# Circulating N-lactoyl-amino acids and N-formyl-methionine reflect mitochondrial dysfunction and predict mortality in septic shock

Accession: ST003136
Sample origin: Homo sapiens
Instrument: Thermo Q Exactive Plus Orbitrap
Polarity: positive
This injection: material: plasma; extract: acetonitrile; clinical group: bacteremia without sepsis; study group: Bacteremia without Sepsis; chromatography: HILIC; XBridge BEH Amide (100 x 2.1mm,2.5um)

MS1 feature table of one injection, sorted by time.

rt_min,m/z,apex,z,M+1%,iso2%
2.37,777.986,5.0e4,2,68,-
2.37,270.043,5.0e4,-,-,-
2.37,251.128,4.6e4,-,-,-
2.37,177.112,4.2e4,-,-,-
2.37,509.343,3.8e4,-,-,-
2.37,973.625,3.0e4,-,-,-
2.37,168.113,2.8e4,-,-,-
2.37,346.131,2.8e4,-,-,-
2.37,108.044,2.6e4,-,-,-
2.37,833.650,2.4e4,-,-,-
2.37,186.185,2.4e4,-,-,-
2.39,180.102,3.1e5,1,14,-
2.39,160.097,8.6e4,-,-,-
2.39,329.005,6.0e4,-,-,-
2.39,279.170,5.0e4,-,-,-
2.39,552.377,4.9e4,-,-,-
2.39,154.050,4.5e4,-,-,-
2.39,600.326,3.9e4,-,-,-
2.39,124.076,3.6e4,-,-,-
2.41,392.288,5.9e4,-,-,-
2.41,137.046,4.7e4,-,-,-
2.41,997.622,3.9e4,-,-,-
2.41,175.047,3.9e4,-,-,-
2.41,777.693,3.4e4,-,-,-
2.41,422.196,2.8e4,-,-,-
2.41,202.180,2.5e4,-,-,-
2.43,305.186,4.5e5,1,19,-
2.43,479.296,3.3e5,-,-,-
2.43,363.239,2.5e5,1,20,-
2.43,516.306,2.1e5,1,24,-
2.43,386.290,1.7e5,1,21,-
2.43,302.233,1.5e5,1,15,-
2.43,504.306,1.3e5,-,-,-
2.43,313.085,1.2e5,-,-,-
2.43,596.260,9.7e4,1,23,-
2.43,130.065,9.3e4,-,-,-
2.43,194.081,8.8e4,-,-,-
2.43,311.070,8.6e4,-,-,-
2.43,414.321,8.2e4,-,-,-
2.43,388.306,8.0e4,1,27,-
2.43,272.092,7.1e4,-,-,-
2.43,490.291,6.8e4,1,36,-
2.43,134.081,6.7e4,-,-,-
2.43,576.281,6.4e4,-,-,-
2.43,532.280,5.9e4,-,-,-
2.43,176.071,5.7e4,-,-,-
2.43,333.051,5.2e4,-,-,-
2.43,251.077,4.5e4,-,-,-
2.43,134.118,4.4e4,-,-,-
2.43,371.138,4.4e4,-,-,-
2.43,263.075,3.9e4,-,-,-
2.43,106.086,3.6e4,-,-,-
2.43,412.285,3.6e4,-,-,-
2.43,540.305,3.4e4,-,-,-
2.43,618.244,3.2e4,-,-,-
2.43,174.055,3.0e4,-,-,-
2.43,358.143,3.0e4,-,-,-
2.43,339.236,3.0e4,-,-,-
2.43,276.199,2.5e4,-,-,-
2.45,416.316,5.2e5,1,28,-
2.45,114.091,4.6e5,-,-,-
2.45,129.066,1.9e5,-,-,-
2.45,500.275,1.9e5,1,27,-
2.45,524.275,1.7e5,1,28,-
2.45,104.992,1.7e5,-,-,-
2.45,327.168,1.2e5,1,19,-
2.45,269.059,1.1e5,-,-,-
2.45,274.183,1.1e5,-,-,-
2.45,476.276,1.0e5,-,-,-
2.45,448.306,1.0e5,1,36,-
2.45,384.274,9.1e4,-,-,-
2.45,603.299,7.6e4,1,28,-
2.45,328.186,6.4e4,-,-,-
2.45,452.277,5.8e4,-,-,-
2.45,148.097,4.9e4,-,-,-
2.45,128.071,4.8e4,-,-,-
2.45,504.343,4.4e4,-,-,-
2.45,343.142,4.2e4,-,-,-
2.45,335.067,3.9e4,-,-,-
2.45,540.365,3.9e4,-,-,-
2.45,147.076,3.4e4,-,-,-
2.45,558.248,3.1e4,-,-,-
2.45,506.264,2.6e4,-,-,-
2.45,540.247,2.4e4,-,-,-
2.45,301.187,2.4e4,-,-,-
2.47,109.032,5.6e4,-,-,-
2.47,129.102,4.5e4,-,-,-
2.47,145.097,3.7e4,-,-,-
2.47,522.257,3.4e4,-,-,-
2.54,516.249,2.5e4,-,-,-
2.54,498.257,2.4e4,-,-,-
2.56,167.079,3.9e4,-,-,-
2.58,172.040,4.4e5,1,5,6
2.58,336.216,3.3e4,-,-,-
2.60,121.072,4.3e5,-,-,-
2.60,102.066,1.2e5,-,-,-
2.60,155.154,7.0e4,-,-,-
2.60,140.068,5.8e4,-,-,-
2.60,375.098,4.2e4,-,-,-
2.60,281.090,2.7e4,-,-,-
2.60,879.741,2.6e4,1,54,-
2.62,312.217,2.2e5,-,-,-
2.62,265.116,6.1e4,-,-,-
2.62,208.112,4.4e4,-,-,-
2.62,188.014,3.2e4,-,-,-
2.64,310.155,9.1e4,1,18,-
2.64,470.288,4.6e4,-,-,-
2.64,289.141,4.2e4,-,-,-
2.64,533.325,3.7e4,-,-,-
2.64,140.082,2.9e4,-,-,-
2.64,156.042,2.4e4,-,-,-
2.67,414.300,3.3e5,1,28,-
2.67,86.060,3.2e5,1,5,-
2.67,150.058,2.9e5,-,-,-
2.67,488.277,1.0e5,1,28,-
2.67,356.243,7.2e4,-,-,-
2.67,85.028,6.5e4,-,-,-
2.67,113.071,6.1e4,-,-,-
2.67,510.259,5.1e4,-,-,-
2.67,249.149,2.6e4,-,-,-
2.69,432.311,5.8e5,-,-,-
2.69,221.158,3.7e4,-,-,-
2.69,90.037,3.0e4,-,-,-
2.73,116.071,7.5e5,1,5,-
2.73,467.348,9.9e4,1,29,-
2.73,303.170,6.1e4,1,28,-
2.73,267.077,5.2e4,-,-,-
2.75,358.259,1.9e5,1,22,-
2.75,433.314,1.6e5,-,-,-
2.75,167.093,1.3e5,1,15,-
2.75,85.028,8.3e4,-,-,-
2.75,291.252,7.2e4,1,20,-
2.75,301.155,4.6e4,-,-,-
2.77,512.335,3.0e5,1,26,-
2.77,300.217,1.2e5,1,15,-
2.77,534.316,7.6e4,-,-,-
2.77,142.061,7.3e4,-,-,-
2.77,245.095,6.4e4,-,-,-
2.77,291.258,3.7e4,-,-,-
2.77,330.228,2.9e4,-,-,-
2.77,291.209,2.6e4,-,-,-
2.79,128.082,3.1e5,1,5,-
2.79,291.219,1.2e5,1,14,-
2.79,248.168,4.0e4,-,-,-
2.79,257.101,3.0e4,-,-,-
2.79,146.081,2.9e4,-,-,-
2.82,235.119,1.5e5,1,12,-
2.82,85.028,8.7e4,-,-,-
2.82,123.941,6.2e4,-,-,-
2.82,290.230,5.9e4,-,-,-
2.82,154.098,3.8e4,-,-,-
2.82,148.961,3.2e4,-,-,-
2.82,229.144,3.0e4,-,-,-
2.82,127.039,2.4e4,-,-,-
2.84,118.086,6.5e5,-,-,-
2.84,132.987,3.3e5,-,-,-
2.84,135.997,2.9e5,-,-,-
2.84,271.165,2.0e5,1,13,-
2.84,494.285,1.7e5,1,30,-
2.84,162.058,1.3e5,-,-,-
2.84,313.218,1.2e5,-,-,-
2.84,293.147,1.1e5,1,18,-
2.84,137.046,7.2e4,-,-,-
2.84,360.274,6.7e4,1,23,-
2.84,163.034,5.1e4,-,-,-
2.84,151.971,2.9e4,-,-,-
2.84,167.074,2.7e4,-,-,-
2.84,183.074,2.5e4,-,-,-
2.84,192.945,2.4e4,-,-,-
2.86,579.263,3.0e4,-,-,-
2.88,249.104,9.5e4,-,-,-
2.88,108.056,8.3e4,-,-,-
2.88,243.084,7.2e4,-,-,-
2.90,314.171,1.5e5,1,15,-
2.90,139.988,3.1e4,-,-,-
2.90,150.128,2.5e4,-,-,-
2.96,143.082,6.4e4,-,-,-
2.98,166.072,1.5e5,-,-,-
2.98,215.070,6.7e4,-,-,-
2.98,289.071,4.5e4,-,-,-
2.98,259.165,3.5e4,-,-,-
2.98,281.148,2.9e4,-,-,-
3.01,472.303,5.3e5,1,30,6
3.01,154.061,3.5e5,1,7,-
3.01,324.059,2.9e5,1,11,6
3.01,286.104,2.7e5,1,12,-
3.01,288.088,5.7e4,-,-,-
3.01,135.092,4.2e4,-,-,-
3.01,286.144,3.6e4,-,-,-
3.01,245.186,3.4e4,-,-,-
3.01,495.379,3.2e4,-,-,-
3.01,218.118,3.1e4,-,-,-
3.01,187.108,3.0e4,-,-,-
3.01,315.087,2.7e4,-,-,-
3.01,261.077,2.5e4,-,-,-
3.01,552.244,2.5e4,-,-,-
3.03,151.062,6.4e5,1,6,-
3.03,202.180,6.0e5,1,13,-
3.03,305.086,5.6e5,1,11,-
3.03,308.085,5.2e5,1,12,-
3.03,283.104,2.9e5,1,12,-
3.03,341.157,2.7e5,1,14,-
3.03,321.060,2.2e5,1,11,6
3.03,141.139,1.9e5,1,8,-
3.03,359.124,1.4e5,1,15,-
3.03,145.076,1.0e5,-,-,-
3.03,136.062,8.8e4,-,-,-
3.03,479.229,8.6e4,1,28,-
3.03,386.124,5.4e4,-,-,-
3.03,312.126,4.1e4,-,-,-
3.03,346.010,3.8e4,-,-,-
3.03,430.162,3.7e4,-,-,-
3.03,165.926,3.7e4,-,-,-
3.03,508.375,3.3e4,-,-,-
3.03,330.098,3.2e4,-,-,-
3.03,434.317,2.9e4,-,-,-
3.03,344.157,2.8e4,-,-,-
3.03,339.038,2.7e4,-,-,-
3.03,120.056,2.7e4,-,-,-
3.03,605.237,2.4e4,-,-,-
3.05,246.109,2.6e5,1,9,-
3.05,115.087,5.9e4,-,-,-
3.05,227.029,3.4e4,-,-,-
3.05,224.029,3.3e4,-,-,-
3.05,139.123,2.7e4,-,-,-
3.07,128.954,4.9e5,-,-,-
3.07,107.967,2.8e5,-,-,-
3.07,174.998,1.5e5,-,-,-
3.07,144.928,1.4e5,-,-,-
3.07,279.132,6.4e4,-,-,-
3.07,162.907,3.0e4,-,-,-
3.09,269.126,6.2e4,-,-,-
3.09,78.956,3.4e4,-,-,-
3.09,168.946,2.5e4,-,-,-
3.09,321.976,2.5e4,-,-,-
3.11,174.103,3.0e5,1,12,-
3.11,104.992,2.4e5,-,-,-
3.11,181.010,2.4e5,-,-,-
3.11,305.197,1.4e5,-,-,-
3.11,200.054,1.3e5,-,-,-
3.11,160.025,8.7e4,-,-,-
3.11,308.183,5.7e4,-,-,-
3.14,80.948,6.2e5,-,-,-
3.14,295.066,5.5e5,-,-,-
3.14,251.083,4.4e4,-,-,-
3.14,122.071,3.3e4,-,-,-
3.14,767.349,2.9e4,-,-,-
3.16,182.104,4.2e5,-,-,-
3.16,325.017,2.5e5,-,-,-
3.16,127.123,2.2e5,-,-,-
3.16,195.099,2.2e5,-,-,-
3.16,125.071,2.0e5,-,-,-
3.16,226.069,2.0e5,-,-,-
3.16,257.149,1.9e5,-,-,-
3.16,273.084,1.7e5,-,-,-
3.16,382.976,1.1e5,-,-,-
3.16,404.958,9.5e4,-,-,-
3.16,384.973,7.8e4,-,-,-
3.16,481.067,6.6e4,-,-,-
3.16,346.999,6.2e4,-,-,-
3.16,267.009,6.1e4,-,-,-
3.16,110.035,5.2e4,-,-,-
3.16,110.071,4.6e4,-,-,-
3.16,96.044,4.4e4,-,-,-
3.16,117.102,4.1e4,-,-,-
3.16,126.066,3.5e4,-,-,-
3.16,101.035,2.9e4,-,-,-
3.16,116.082,2.7e4,-,-,-
3.18,122.081,6.4e5,-,-,-
3.18,257.113,5.2e5,1,12,-
3.18,188.071,4.4e5,1,9,-
3.18,583.255,3.3e5,1,31,-
3.18,82.945,2.7e5,-,-,-
3.18,96.922,2.6e5,-,-,-
3.18,267.059,2.3e5,-,-,-
3.18,190.050,2.2e5,-,-,-
3.18,186.076,2.2e5,-,-,-
3.18,765.333,9.6e4,-,-,-
3.18,256.821,9.3e4,-,-,-
3.18,313.085,8.6e4,-,-,-
3.18,490.207,7.7e4,-,-,-
3.18,198.862,7.4e4,-,-,-
3.18,101.071,6.9e4,-,-,-
3.18,285.124,6.9e4,-,-,-
3.18,168.066,6.8e4,-,-,-
3.18,221.092,6.6e4,-,-,-
3.18,408.179,6.5e4,-,-,-
3.18,314.779,6.2e4,-,-,-
3.18,364.142,5.0e4,-,-,-
3.18,195.077,4.9e4,-,-,-
3.18,266.106,3.2e4,-,-,-
3.20,193.163,3.3e5,-,-,-
3.20,274.201,2.0e5,-,-,-
3.20,251.102,1.5e5,-,-,-
3.20,86.070,1.4e5,-,-,-
3.20,479.201,1.1e5,-,-,-
3.20,450.201,1.1e5,-,-,-
3.20,196.865,9.7e4,-,-,-
3.20,478.197,9.2e4,-,-,-
3.20,360.202,7.9e4,-,-,-
3.20,98.919,7.5e4,-,-,-
3.20,220.108,5.9e4,-,-,-
3.20,346.131,5.7e4,-,-,-
3.20,315.134,5.1e4,-,-,-
3.22,370.172,4.3e5,-,-,-
3.22,258.818,7.9e4,-,-,-
3.22,312.155,6.4e4,-,-,-
3.22,72.044,6.1e4,-,-,-
3.24,152.022,3.3e5,-,-,-
3.24,227.140,2.3e5,-,-,-
3.24,256.300,1.4e5,-,-,-
3.24,302.196,9.7e4,-,-,-
3.24,370.208,9.3e4,-,-,-
3.25,249.107,6.9e5,-,-,-
3.25,371.167,1.9e5,-,-,-
3.25,92.037,1.0e5,-,-,-
3.25,603.266,6.7e4,-,-,-
3.27,339.141,5.1e5,1,16,-
3.27,332.243,4.8e5,1,27,-
3.27,226.082,3.9e5,-,-,-
3.27,113.405,2.7e5,-,-,-
3.27,114.733,2.3e5,-,-,-
3.27,99.043,1.9e5,-,-,-
3.27,111.092,9.2e4,-,-,-
3.27,79.228,8.5e4,-,-,-
3.29,86.071,3.5e5,-,-,-
3.29,100.076,2.5e5,-,-,-
3.29,279.131,1.9e5,-,-,-
3.29,258.108,1.8e5,-,-,-
3.29,155.093,1.3e5,-,-,-
3.29,71.048,6.5e4,-,-,-
3.31,112.050,3.7e5,-,-,-
3.31,284.186,2.1e5,-,-,-
3.33,124.087,4.5e5,-,-,-
3.33,300.155,1.4e5,-,-,-
3.33,330.227,1.2e5,-,-,-
3.33,287.139,7.9e4,-,-,-
3.35,114.107,7.7e5,-,-,-
3.35,114.080,6.3e5,-,-,-
3.35,114.075,6.0e5,-,-,-
3.35,79.450,8.8e4,-,-,-
3.37,79.006,9.7e4,-,-,-
3.37,272.186,7.2e4,-,-,-
3.39,312.130,3.0e5,-,-,-
3.39,285.123,4.7e4,-,-,-
3.39,813.684,3.9e4,-,-,-
3.39,314.779,3.4e4,-,-,-
3.42,114.063,8.2e5,-,-,-
3.42,247.092,7.8e5,1,12,-
3.42,137.071,1.4e5,-,-,-
3.42,142.086,1.2e5,-,-,-
3.42,180.088,1.1e5,-,-,-
3.42,186.185,1.0e5,-,-,-
3.42,229.082,9.5e4,-,-,-
3.42,240.071,8.7e4,-,-,-
3.42,79.672,6.5e4,-,-,-
3.42,243.128,5.9e4,-,-,-
3.42,210.134,5.4e4,-,-,-
3.42,175.054,5.1e4,-,-,-
3.42,211.071,4.9e4,-,-,-
3.42,329.005,4.2e4,-,-,-
3.42,95.060,3.3e4,-,-,-
3.42,346.132,3.1e4,-,-,-
3.44,257.149,2.3e5,1,17,-
3.44,111.055,2.2e5,-,-,-
3.44,367.223,1.0e5,-,-,-
3.44,181.061,8.4e4,-,-,-
3.44,133.050,6.3e4,-,-,-
3.44,160.133,6.0e4,-,-,-
3.44,121.040,3.7e4,-,-,-
3.44,164.057,3.5e4,-,-,-
3.44,254.824,3.0e4,-,-,-
3.44,290.106,2.9e4,-,-,-
3.44,160.043,2.8e4,-,-,-
3.46,83.086,1.0e5,-,-,-
3.46,144.138,3.8e4,-,-,-
3.46,223.064,2.5e4,-,-,-
3.48,271.092,7.8e5,1,10,-
3.48,116.107,4.5e5,-,-,-
3.48,125.164,4.4e5,-,-,-
3.48,179.147,1.4e5,-,-,-
3.48,139.050,1.3e5,-,-,-
3.48,361.274,6.6e4,-,-,-
3.48,152.057,3.7e4,-,-,-
3.50,259.093,9.7e4,-,-,-
3.50,269.150,2.4e4,-,-,-
3.52,603.293,3.8e5,1,30,-
3.52,621.304,2.8e5,1,35,-
3.52,113.107,1.3e5,-,-,-
3.52,122.096,1.2e5,-,-,-
3.52,638.330,8.3e4,-,-,-
3.52,78.784,7.6e4,-,-,-
3.52,377.145,4.2e4,-,-,-
3.52,123.085,3.1e4,-,-,-
3.52,291.038,2.8e4,-,-,-
3.54,102.128,1.1e5,-,-,-
3.54,258.170,9.0e4,-,-,-
3.54,110.071,6.7e4,-,-,-
3.54,599.318,3.5e4,-,-,-
3.54,581.308,3.3e4,-,-,-
